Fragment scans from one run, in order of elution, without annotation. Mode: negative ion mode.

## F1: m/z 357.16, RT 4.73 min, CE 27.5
294.32:21 294.99:52 297.22:80 309.30:12 311.81:23 313.08:284 314.20:999 315.25:49 339.14:201 340.27:19

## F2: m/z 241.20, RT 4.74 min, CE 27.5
122.92:47 140.99:650 142.09:63 195.19:62 197.00:122 198.25:42 221.27:67 223.12:999 224.18:208 225.11:40

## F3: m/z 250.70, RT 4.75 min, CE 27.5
148.09:94 178.97:178 188.91:334 193.06:89 206.15:565 206.81:999 232.70:96 233.34:124 235.29:155 250.59:132

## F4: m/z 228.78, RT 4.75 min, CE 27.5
96.90:29 137.97:68 166.94:72 183.73:78 184.82:539 188.95:999 196.95:37 210.01:19 211.15:64 228.63:27

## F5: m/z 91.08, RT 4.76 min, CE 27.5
59.03:45 71.00:64 89.05:38 90.94:999

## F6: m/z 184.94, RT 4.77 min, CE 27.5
68.91:99 89.04:494 115.06:191 139.90:117 141.13:758 153.13:88 164.97:172 166.27:243 166.95:999 185.09:496

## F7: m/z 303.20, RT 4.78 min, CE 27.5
211.09:16 228.08:16 231.14:999 259.16:145

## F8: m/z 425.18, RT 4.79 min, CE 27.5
362.85:10 379.93:14 381.14:999 382.15:276 407.14:20 408.08:14 409.38:10

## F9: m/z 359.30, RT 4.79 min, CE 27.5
203.17:62 217.18:66 271.29:90 281.21:86 297.22:999 298.25:216 315.28:618 316.33:147 341.23:503 342.17:109

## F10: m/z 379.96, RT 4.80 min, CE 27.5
335.10:10 347.98:999

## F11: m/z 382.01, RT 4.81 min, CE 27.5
337.22:18 348.41:67 349.18:367 350.04:999

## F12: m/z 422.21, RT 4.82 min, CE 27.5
123.90:248 150.94:45 202.96:57 232.08:130 233.05:18 255.98:259 257.12:37 316.13:999 317.28:128 406.22:34

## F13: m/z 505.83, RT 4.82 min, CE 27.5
325.17:102 343.28:531 344.35:155 400.91:429 444.25:999 461.29:102 462.30:79 473.21:93 487.27:775 488.38:184

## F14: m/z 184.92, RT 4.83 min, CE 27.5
89.05:235 114.90:143 122.99:142 128.11:89 140.32:294 141.02:576 152.88:98 166.41:232 167.12:934 185.17:999

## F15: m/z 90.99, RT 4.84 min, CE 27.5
59.00:54 71.00:60 88.99:29 90.87:999

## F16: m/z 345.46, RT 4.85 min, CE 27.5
271.35:23 280.42:450 281.48:999 282.44:581 283.42:76 313.33:49 324.45:131 325.47:319 326.43:205 327.44:43

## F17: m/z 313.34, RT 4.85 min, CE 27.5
251.26:999 252.28:167 269.21:16 293.32:12 295.15:469 296.18:86

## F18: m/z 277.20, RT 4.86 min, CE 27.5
205.10:478 206.06:54 221.06:66 233.17:999 234.22:112

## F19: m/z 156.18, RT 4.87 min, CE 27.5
84.93:53 98.84:39 111.01:298 113.00:182 124.98:62 127.05:166 129.07:46 137.05:241 139.06:64 156.17:999

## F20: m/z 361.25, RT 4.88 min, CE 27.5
205.25:11 297.25:18 299.25:999 300.24:213 317.29:233 318.26:57 325.22:39 343.23:441 344.30:77

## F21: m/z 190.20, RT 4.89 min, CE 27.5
170.21:6 190.16:999

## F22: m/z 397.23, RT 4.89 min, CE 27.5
277.27:999 278.22:228 334.46:245 336.33:314 351.29:149 352.21:697 353.16:320 378.28:501 379.32:489 380.41:213

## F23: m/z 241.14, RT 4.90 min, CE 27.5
82.98:30 84.91:22 110.94:80 128.98:999 195.14:49 197.25:38 205.16:12 221.13:46 223.16:812 224.10:22

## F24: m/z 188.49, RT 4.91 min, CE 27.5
112.99:5 132.89:1 141.99:4 143.09:1 145.06:4 156.18:1 169.21:33 169.94:5 188.38:999

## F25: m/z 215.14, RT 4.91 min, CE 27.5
169.15:347 170.10:27 171.14:36 179.11:69 195.11:49 197.08:999 198.20:64

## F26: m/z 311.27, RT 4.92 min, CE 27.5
139.05:49 170.98:87 192.99:32 196.93:13 210.89:45 249.23:17 267.28:21 275.26:12 293.19:999 294.29:133

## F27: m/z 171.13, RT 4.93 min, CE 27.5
127.06:15 153.03:13 171.05:999

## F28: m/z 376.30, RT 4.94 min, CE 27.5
301.13:180 311.25:87 314.26:141 332.25:118 343.11:474 344.35:119 357.31:125 358.36:999 359.35:302 360.24:156

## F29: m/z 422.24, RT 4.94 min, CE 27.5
123.94:469 150.97:65 203.05:200 232.12:230 256.01:272 257.14:52 314.28:70 316.05:999 317.12:158 406.24:55

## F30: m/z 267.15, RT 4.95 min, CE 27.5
157.13:186 167.14:74 169.05:91 179.06:999 180.09:118 181.12:271 195.14:100 223.17:746 224.17:88 249.13:770

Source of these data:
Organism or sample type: Rattus norvegicus
Instrument: Thermo Q Exactive Orbitrap
Study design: Study of cerebral metabolite pools in rat brain after acute cocaine injection and after withdrawal following repeated cocaine, compared with controls.
Run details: material: brain tissue; method: negative mode, reversed phase C18-PFP; chromatography: Reversed phase; ACE Excel 2 C18-PFP (100 x 2.1mm, 2um)
Title: Cocaine administration and withdrawal
Accession: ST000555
